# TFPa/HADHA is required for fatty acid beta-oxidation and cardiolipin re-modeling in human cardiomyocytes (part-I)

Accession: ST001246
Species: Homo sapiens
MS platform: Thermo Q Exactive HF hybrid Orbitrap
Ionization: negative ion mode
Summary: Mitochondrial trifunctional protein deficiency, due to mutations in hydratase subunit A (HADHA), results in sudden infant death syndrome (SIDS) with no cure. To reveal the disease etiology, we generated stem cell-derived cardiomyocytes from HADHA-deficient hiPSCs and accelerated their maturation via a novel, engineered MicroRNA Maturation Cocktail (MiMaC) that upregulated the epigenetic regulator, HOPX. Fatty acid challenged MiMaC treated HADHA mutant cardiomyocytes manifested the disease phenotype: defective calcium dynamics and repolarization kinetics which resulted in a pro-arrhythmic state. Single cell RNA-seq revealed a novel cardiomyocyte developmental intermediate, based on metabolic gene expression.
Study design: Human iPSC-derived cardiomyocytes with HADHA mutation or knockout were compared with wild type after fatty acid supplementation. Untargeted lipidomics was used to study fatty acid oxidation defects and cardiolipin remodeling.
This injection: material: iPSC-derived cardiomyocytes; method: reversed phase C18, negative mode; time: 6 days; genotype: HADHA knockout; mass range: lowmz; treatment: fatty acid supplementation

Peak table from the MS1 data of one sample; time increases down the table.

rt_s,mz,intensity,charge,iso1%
44,251.202,6.9e5,-,-
44,356.245,6.8e5,-,-
44,346.215,3.3e5,-,-
44,332.236,2.9e5,-,-
44,450.299,2.4e5,-,-
44,310.239,1.7e5,-,-
44,399.250,1.7e5,-,-
44,344.135,1.4e5,-,-
44,106.040,5.6e5,-,-
44,118.040,4.8e5,-,-
44,223.170,2.9e5,-,-
44,205.123,1.6e5,-,-
44,117.045,1.6e5,-,-
45,139.039,3.1e5,-,-
45,116.971,2.3e5,-,-
45,143.990,1.7e5,-,-
46,160.841,1.7e5,-,-
46,121.943,1.5e5,-,-
46,100.932,1.1e6,-,-
46,119.946,4.4e5,-,-
46,136.891,2.0e5,-,-
48,143.915,7.7e5,-,-
48,212.016,5.9e5,-,-
48,144.915,1.2e5,-,-
49,135.019,1.3e5,-,-
49,498.344,6.4e5,1,36
49,134.894,6.1e5,-,-
49,295.228,4.5e5,1,26
49,212.056,2.0e5,-,-
49,100.932,9.4e5,-,-
49,484.328,1.9e5,-,-
50,118.040,5.2e5,-,-
50,399.250,1.2e5,-,-
50,212.022,2.4e5,-,-
51,430.317,2.0e5,1,16
51,143.915,7.2e5,-,-
51,227.201,6.0e5,1,16
51,325.184,5.2e5,1,18
52,146.965,9.0e5,-,-
54,132.019,5.9e5,-,-
54,545.187,3.0e5,1,31
54,556.347,1.8e5,-,-
54,414.322,1.2e5,-,-
54,450.299,2.6e5,1,39
54,215.899,1.7e5,-,-
54,542.331,1.4e5,1,56
55,353.232,2.5e5,1,14
55,572.206,2.3e5,-,-
55,211.228,2.0e5,-,-
55,212.926,1.9e5,-,-
56,273.092,1.6e5,-,-
56,199.170,7.7e5,1,13
56,142.040,2.1e5,-,-
56,555.216,1.5e5,-,-
56,208.351,1.4e5,-,-
56,524.360,1.3e5,1,25
57,212.132,7.2e5,1,11
57,212.059,3.3e5,-,-
57,198.059,1.6e5,-,-
57,569.231,2.7e5,-,-
57,225.185,1.9e5,-,-
58,348.231,8.8e5,1,20
58,146.965,8.5e5,-,-
58,353.212,3.4e5,1,22
58,375.250,2.3e5,-,-
58,480.333,2.3e5,-,-
58,396.312,1.5e5,-,-
58,442.318,1.4e5,1,21
58,342.265,1.1e6,1,20
58,456.334,7.3e5,1,25
58,277.217,6.2e5,1,21
58,332.236,2.8e5,1,24
59,296.259,1.3e5,-,-
59,294.244,4.2e5,1,25
59,480.381,2.0e5,1,33
59,477.318,1.4e5,-,-
60,127.000,7.3e5,-,-
60,339.200,6.3e5,1,24
60,128.034,1.3e5,-,-
60,183.027,1.2e5,-,-
60,212.129,6.8e5,-,-
60,233.154,5.0e5,1,21
60,466.365,2.1e5,-,-
61,476.315,4.9e5,-,-
61,340.249,4.4e5,-,-
61,478.311,1.8e5,1,17
61,503.334,1.5e5,-,-
61,554.331,1.3e5,-,-
61,125.090,1.3e5,-,-
61,509.288,9.7e5,1,22
61,582.363,2.0e5,1,47
61,365.231,1.5e5,-,-
62,134.035,2.8e5,-,-
62,106.040,6.0e5,-,-
62,120.055,4.8e5,-,-
62,568.347,2.7e5,1,41
62,440.338,1.7e5,-,-
62,358.242,1.5e5,-,-
62,131.035,1.5e5,-,-
62,558.318,1.3e5,-,-
